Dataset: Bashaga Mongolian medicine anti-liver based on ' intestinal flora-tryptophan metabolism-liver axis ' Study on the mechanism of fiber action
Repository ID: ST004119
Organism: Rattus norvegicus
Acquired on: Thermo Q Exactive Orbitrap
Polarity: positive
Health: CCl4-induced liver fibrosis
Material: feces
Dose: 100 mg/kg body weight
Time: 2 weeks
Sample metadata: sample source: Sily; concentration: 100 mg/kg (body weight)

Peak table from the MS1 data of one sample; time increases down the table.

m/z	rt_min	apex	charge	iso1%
261.005	1.18	6.2e5	-	-
416.916	1.18	5.8e5	-	-
251.951	1.18	5.3e5	-	-
302.936	1.18	5.3e5	-	-
191.989	1.18	4.3e5	-	-
398.905	1.18	4.1e5	-	-
214.005	1.18	3.6e5	-	-
192.986	1.18	3.5e5	-	-
269.948	1.18	3.3e5	-	-
246.978	1.18	3.3e5	-	-
108.962	1.18	3.1e5	-	-
242.951	1.18	3.1e5	-	-
124.025	1.18	2.3e5	-	-
101.026	1.22	2.2e6	-	-
286.958	1.22	2.2e6	-	-
169.046	1.22	2.2e6	1	10
248.900	1.22	2.1e6	-	-
198.940	1.22	2.1e6	-	-
143.959	1.22	1.7e6	-	-
239.966	1.22	1.6e6	-	-
257.977	1.22	1.5e6	-	-
142.035	1.22	1.5e6	-	-
156.014	1.22	1.4e6	-	-
230.890	1.22	1.4e6	-	-
265.015	1.22	1.3e6	-	-
221.931	1.22	1.3e6	-	-
235.974	1.22	1.2e6	1	24
263.009	1.22	1.2e6	-	-
123.014	1.22	1.2e6	-	-
258.990	1.22	1.2e6	1	29
225.986	1.22	1.2e6	-	-
114.988	1.22	1.2e6	1	11
224.989	1.22	1.1e6	-	-
318.908	1.22	1.0e6	1	31
244.947	1.22	1.0e6	1	10
222.979	1.22	9.2e5	-	-
214.912	1.22	8.9e5	-	-
147.025	1.22	8.7e5	-	-
240.953	1.22	8.5e5	-	-
287.959	1.22	8.1e5	-	-
288.955	1.22	7.8e5	1	29
204.928	1.22	7.5e5	-	-
149.953	1.22	7.0e5	-	-
300.897	1.22	6.6e5	-	-
235.961	1.22	6.5e5	-	-
304.969	1.22	6.2e5	-	-
272.903	1.22	6.0e5	-	-
174.025	1.22	6.0e5	-	-
227.944	1.22	5.9e5	-	-
249.925	1.22	5.6e5	-	-
146.997	1.22	5.6e5	-	-
167.013	1.22	5.5e5	-	-
258.963	1.22	5.4e5	-	-
253.943	1.22	5.1e5	-	-
120.981	1.22	5.1e5	-	-
284.925	1.22	4.9e5	-	-
271.916	1.22	4.3e5	-	-
245.994	1.22	4.0e5	-	-
266.911	1.22	4.0e5	-	-
233.941	1.22	3.8e5	-	-
245.954	1.22	3.6e5	-	-
271.954	1.22	3.6e5	-	-
317.900	1.22	3.5e5	-	-
290.914	1.22	3.5e5	-	-
386.883	1.22	3.3e5	-	-
263.933	1.22	3.3e5	-	-
237.908	1.22	2.9e5	-	-
432.889	1.22	2.8e5	-	-
248.938	1.22	2.8e5	-	-
362.881	1.22	2.6e5	-	-
249.936	1.22	2.3e5	-	-
201.241	1.22	2.3e5	-	-
160.046	1.22	2.3e5	-	-
400.822	1.22	2.1e5	-	-
153.948	1.22	2.1e5	-	-
272.953	1.22	2.1e5	-	-
116.071	1.26	2.5e6	-	-
129.139	1.26	2.2e6	-	-
109.076	1.26	9.0e5	-	-
112.112	1.26	5.4e5	-	-
304.853	1.26	4.9e5	-	-
248.954	1.26	3.0e5	-	-
121.994	1.26	2.9e5	-	-
204.134	1.26	2.8e5	-	-
130.123	1.26	2.6e5	-	-
349.850	1.26	1.9e5	-	-
133.097	1.29	1.5e6	-	-
215.088	1.29	9.8e5	-	-
129.102	1.29	7.4e5	-	-
161.129	1.29	3.8e5	-	-
131.129	1.29	3.2e5	-	-
301.141	1.29	2.9e5	-	-
174.160	1.29	2.5e5	-	-
238.155	1.29	2.5e5	-	-
227.116	1.33	1.9e6	-	-
207.051	1.33	1.4e6	-	-
223.025	1.33	1.4e6	-	-
239.150	1.33	1.3e6	-	-
139.915	1.33	1.3e6	-	-
191.077	1.33	8.0e5	-	-
